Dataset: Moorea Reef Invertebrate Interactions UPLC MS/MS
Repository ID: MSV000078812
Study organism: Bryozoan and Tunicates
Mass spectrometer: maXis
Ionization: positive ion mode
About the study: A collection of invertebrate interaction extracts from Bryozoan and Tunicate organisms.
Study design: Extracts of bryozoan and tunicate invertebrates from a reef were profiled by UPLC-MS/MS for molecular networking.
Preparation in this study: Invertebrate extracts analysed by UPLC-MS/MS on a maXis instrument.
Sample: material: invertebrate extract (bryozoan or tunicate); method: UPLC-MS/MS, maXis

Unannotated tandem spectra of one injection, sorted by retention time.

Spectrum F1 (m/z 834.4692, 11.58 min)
107.0516 1946
131.8927 1946
226.9503 10000
294.9384 2878
295.9368 1907
362.9283 8716
430.9147 5874
431.9092 2140
498.9024 4009
619.5306 1868
634.8974 2529
766.4783 8130
767.4778 3308
832.6321 2878

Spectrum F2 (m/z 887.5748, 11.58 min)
136.1059 1534
158.9602 2329
163.1444 1221
213.1006 1221
226.9515 10000
306.2349 1449
376.9516 1250
406.1855 1591
430.9102 1761
464.3382 1477
546.2455 1505
646.5827 1562
788.5356 1392
813.6366 1221

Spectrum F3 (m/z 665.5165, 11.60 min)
110.8965 1984
158.9627 2976
226.9536 2231
311.2933 1942
362.9371 2727
382.3676 2976
588.4144 1942
600.5321 2852
605.5100 1942
662.5414 4587
662.6030 3306
663.5443 2561
663.6050 2107
665.5089 10000

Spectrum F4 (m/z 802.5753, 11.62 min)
99.0989 4094
184.0764 7876
226.9482 10000
227.9520 4409
430.9225 4094
507.6164 3464
570.8652 3938
665.5089 5273
701.3975 4016
732.4860 9683
741.4793 4568
743.5063 5039
744.5145 5669
745.5087 4094

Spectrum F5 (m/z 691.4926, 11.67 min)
135.0080 1724
184.0717 5000
226.9510 4072
266.2807 1207
311.2564 3794
313.2641 1594
378.2797 1466
420.8948 1573
539.6682 1422
549.5101 1616
623.5023 10000
623.5859 1638
624.5058 3621
625.5028 1509

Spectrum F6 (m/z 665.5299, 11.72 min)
191.1836 2617
216.9261 2196
226.9506 5933
283.2626 3552
307.1531 2383
312.3127 2991
362.9110 3926
385.2786 2664
385.3762 2383
430.9201 2898
430.9649 2524
662.5992 3271
663.6067 3083
665.5274 10000

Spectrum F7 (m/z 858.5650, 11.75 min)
188.1629 1375
216.9357 1783
226.9511 10000
269.1741 1550
280.2201 1345
293.1307 1404
379.9279 1550
529.4919 1725
634.8619 1550
729.4832 3245
788.5621 6284
789.5486 2456
790.5706 3101
791.5669 1783

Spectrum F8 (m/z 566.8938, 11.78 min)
81.0456 796
109.1024 701
133.9859 748
158.9638 5161
197.1339 685
226.9498 10000
229.1243 748
252.9686 701
254.1944 701
294.9410 701
311.2877 908
312.3306 748
331.3433 828
533.3591 1019

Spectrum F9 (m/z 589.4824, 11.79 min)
131.0826 8462
142.9439 7847
149.0623 7075
163.1438 8154
300.9076 6460
311.2945 6460
312.2708 6309
331.1912 9692
371.0537 7847
556.3495 6460
586.3555 6924
586.9337 7847
587.5024 9077
589.4794 10000

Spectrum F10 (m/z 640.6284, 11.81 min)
135.1189 1261
200.9532 1442
226.7943 1201
283.2690 1532
312.3250 2162
356.3490 3513
439.2364 1471
545.8774 1321
573.5248 1201
574.4859 1351
616.3505 1292
637.5704 1321
638.4696 1321
640.6215 10000

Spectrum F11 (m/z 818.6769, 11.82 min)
158.9645 5815
175.1474 3760
184.0722 9717
226.9498 5601
282.2689 4822
409.4623 3689
620.5874 4043
638.6049 10000
639.6113 6880
656.6354 7090
656.7046 3474
657.6180 7090
815.5880 4397
815.7641 4751

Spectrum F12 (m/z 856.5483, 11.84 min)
121.0248 4128
199.1613 3999
226.9520 7871
263.1321 3354
307.3004 3291
312.0184 3484
362.1471 3096
430.9120 6001
589.4672 3162
722.5941 3291
729.4773 4258
788.5522 10000
789.7188 3743
790.5726 7744
